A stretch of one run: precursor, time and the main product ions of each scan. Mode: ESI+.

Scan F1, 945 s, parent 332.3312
[
91.0764 [3]
119.0799 [87]
136.1638 [4]
212.2151 [100]
213.0641 [5]
269.1833 [5]
287.0820 [24]
290.3155 [8]
314.2532 [11]
315.2543 [9]
]

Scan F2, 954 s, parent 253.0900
[
109.1415 [7]
123.0450 [8]
179.1250 [7]
192.9547 [13]
194.9891 [37]
197.2270 [13]
207.2021 [16]
210.9624 [54]
217.1743 [21]
235.1220 [100]
]

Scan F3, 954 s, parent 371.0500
[
116.9681 [15]
118.9837 [2]
159.0149 [3]
192.8976 [2]
195.0359 [100]
268.9499 [8]
310.9969 [10]
329.0076 [11]
353.0438 [4]
371.0548 [5]
]

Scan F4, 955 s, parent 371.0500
[
128.9961 [19]
147.0477 [16]
194.9986 [18]
241.1582 [18]
259.1466 [71]
295.0574 [10]
311.1165 [13]
328.9948 [100]
353.2499 [20]
355.0805 [35]
]

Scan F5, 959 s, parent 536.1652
[
149.0449 [55]
167.0554 [11]
184.0733 [16]
221.0844 [15]
281.0514 [85]
299.0620 [100]
341.0182 [11]
344.9764 [21]
359.0287 [14]
415.0369 [48]
]

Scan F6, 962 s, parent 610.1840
[
149.0447 [18]
184.0732 [34]
221.0841 [30]
239.0947 [14]
281.0512 [17]
285.0095 [35]
299.0619 [21]
355.0698 [100]
400.9844 [13]
415.0373 [8]
]

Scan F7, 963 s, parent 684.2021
[
149.0450 [33]
184.0732 [27]
221.0845 [34]
225.0428 [32]
239.0946 [17]
285.0098 [22]
341.0179 [74]
355.0700 [64]
359.0288 [100]
429.0885 [33]
]

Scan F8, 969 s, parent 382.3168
[
103.0554 [100]
175.1081 [50]
319.2169 [5]
323.8555 [5]
336.3815 [4]
337.2624 [28]
341.0301 [4]
346.2203 [4]
364.3527 [29]
365.3099 [10]
]

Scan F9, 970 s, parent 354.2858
[
103.0598 [100]
175.0260 [69]
175.8365 [1]
266.9929 [2]
294.2610 [1]
295.2146 [1]
309.2460 [5]
319.3042 [1]
336.2910 [9]
337.2398 [38]
]

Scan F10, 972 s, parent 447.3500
[
141.0629 [70]
148.9714 [6]
289.0562 [100]
307.1206 [32]
384.2366 [6]
389.2836 [9]
402.1757 [9]
429.2065 [28]
430.4357 [19]
431.1745 [64]
]

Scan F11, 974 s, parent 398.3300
[
85.1038 [12]
237.2726 [13]
271.2904 [8]
272.1733 [13]
299.1548 [30]
339.3528 [100]
340.2016 [15]
353.3659 [49]
380.3151 [24]
381.3386 [16]
]

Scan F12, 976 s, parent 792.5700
[
385.1223 [1]
605.5521 [10]
606.6152 [14]
607.5894 [100]
608.8235 [2]
651.6722 [6]
774.6152 [5]
775.5737 [3]
]

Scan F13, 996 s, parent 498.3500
[
104.1072 [4]
105.1106 [2]
125.0000 [2]
184.0734 [100]
185.0771 [38]
186.0779 [30]
315.2819 [1]
480.3354 [3]
498.3469 [3]
]

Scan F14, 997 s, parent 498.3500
[
184.0348 [75]
185.0284 [35]
186.0407 [28]
435.3135 [5]
443.1730 [1]
453.4019 [5]
463.1334 [1]
478.3735 [5]
480.4024 [100]
481.4154 [4]
]

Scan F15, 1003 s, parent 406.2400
[
123.0775 [14]
276.1312 [100]
332.2484 [43]
343.2418 [69]
346.2104 [65]
348.2454 [17]
361.1484 [90]
364.1280 [14]
388.2393 [93]
389.3022 [43]
]

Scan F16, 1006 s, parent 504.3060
[
363.2638 [100]
364.0364 [3]
441.3573 [1]
459.2319 [2]
486.2774 [11]
487.2860 [19]
]

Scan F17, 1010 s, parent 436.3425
[
94.0564 [9]
98.9842 [82]
100.1122 [100]
149.0236 [27]
208.0571 [8]
264.2688 [70]
282.2802 [27]
370.2039 [8]
372.7269 [8]
418.2682 [13]
]

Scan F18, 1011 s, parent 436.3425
[
282.3047 [5]
307.1361 [23]
325.0012 [4]
373.3215 [4]
376.3312 [2]
390.0289 [3]
391.2816 [100]
401.3457 [2]
418.3457 [21]
419.2979 [7]
]

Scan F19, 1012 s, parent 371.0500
[
116.9682 [15]
118.9837 [2]
159.0150 [3]
192.8975 [2]
195.0360 [100]
268.9499 [8]
310.9971 [10]
329.0077 [11]
353.0440 [5]
371.0547 [6]
]

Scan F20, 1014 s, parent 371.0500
[
128.9796 [15]
146.9699 [14]
194.9940 [22]
241.1165 [16]
259.1263 [48]
295.0383 [13]
310.9560 [11]
328.9548 [100]
353.0065 [35]
355.0767 [23]
]

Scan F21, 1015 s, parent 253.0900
[
111.1305 [7]
151.0952 [9]
169.0362 [5]
193.1118 [12]
195.0411 [66]
197.1262 [8]
210.9796 [72]
217.2283 [19]
235.1822 [100]
236.1807 [6]
]

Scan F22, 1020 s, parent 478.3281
[
337.2386 [28]
342.3479 [9]
381.2259 [7]
415.3466 [8]
418.2827 [11]
419.2304 [100]
420.2255 [14]
433.2516 [21]
460.2661 [88]
461.3165 [12]
]

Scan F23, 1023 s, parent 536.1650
[
149.0449 [61]
167.0555 [13]
221.0844 [13]
223.0634 [10]
281.0513 [83]
299.0619 [100]
341.0178 [11]
344.9765 [25]
359.0287 [14]
415.0369 [41]
]

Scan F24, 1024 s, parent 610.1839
[
149.0450 [17]
184.0733 [23]
221.0844 [27]
239.0949 [13]
281.0515 [15]
285.0100 [28]
299.0620 [19]
355.0700 [100]
400.9850 [13]
415.0369 [10]
]

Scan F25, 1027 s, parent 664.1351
[
184.0370 [50]
479.5349 [25]
587.6887 [19]
607.6069 [49]
608.5017 [47]
619.2529 [28]
621.4358 [100]
629.6082 [22]
646.2546 [82]
647.4091 [69]
]

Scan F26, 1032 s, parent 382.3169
[
102.9929 [100]
175.0555 [55]
322.1197 [9]
323.3254 [5]
324.1886 [6]
326.2231 [4]
337.1249 [44]
347.2698 [6]
364.2440 [34]
365.2357 [17]
]

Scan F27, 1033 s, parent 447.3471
[
141.0790 [53]
149.0471 [8]
183.0566 [7]
265.2332 [6]
289.0655 [100]
307.2341 [32]
384.2808 [8]
402.3335 [10]
429.3550 [22]
431.0250 [76]
]

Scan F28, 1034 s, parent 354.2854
[
103.0372 [100]
175.0065 [71]
267.0473 [2]
294.2249 [1]
296.2701 [1]
309.2046 [6]
335.3910 [1]
336.2580 [11]
337.2088 [36]
]

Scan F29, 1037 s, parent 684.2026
[
149.0448 [34]
184.0733 [48]
221.0843 [44]
225.0429 [35]
239.0952 [20]
285.0099 [22]
341.0181 [77]
355.0698 [74]
359.0289 [100]
429.0889 [38]
]

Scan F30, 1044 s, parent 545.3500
[
104.1069 [36]
105.1103 [8]
133.0383 [6]
146.9821 [30]
152.9621 [6]
184.0733 [100]
185.0772 [19]
314.2678 [6]
340.2924 [15]
479.4760 [6]
]

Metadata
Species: Mus musculus
Instrument: LTQ Orbitrap Velos
Method: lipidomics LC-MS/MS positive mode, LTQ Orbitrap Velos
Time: 1 days
Material: lung
Project: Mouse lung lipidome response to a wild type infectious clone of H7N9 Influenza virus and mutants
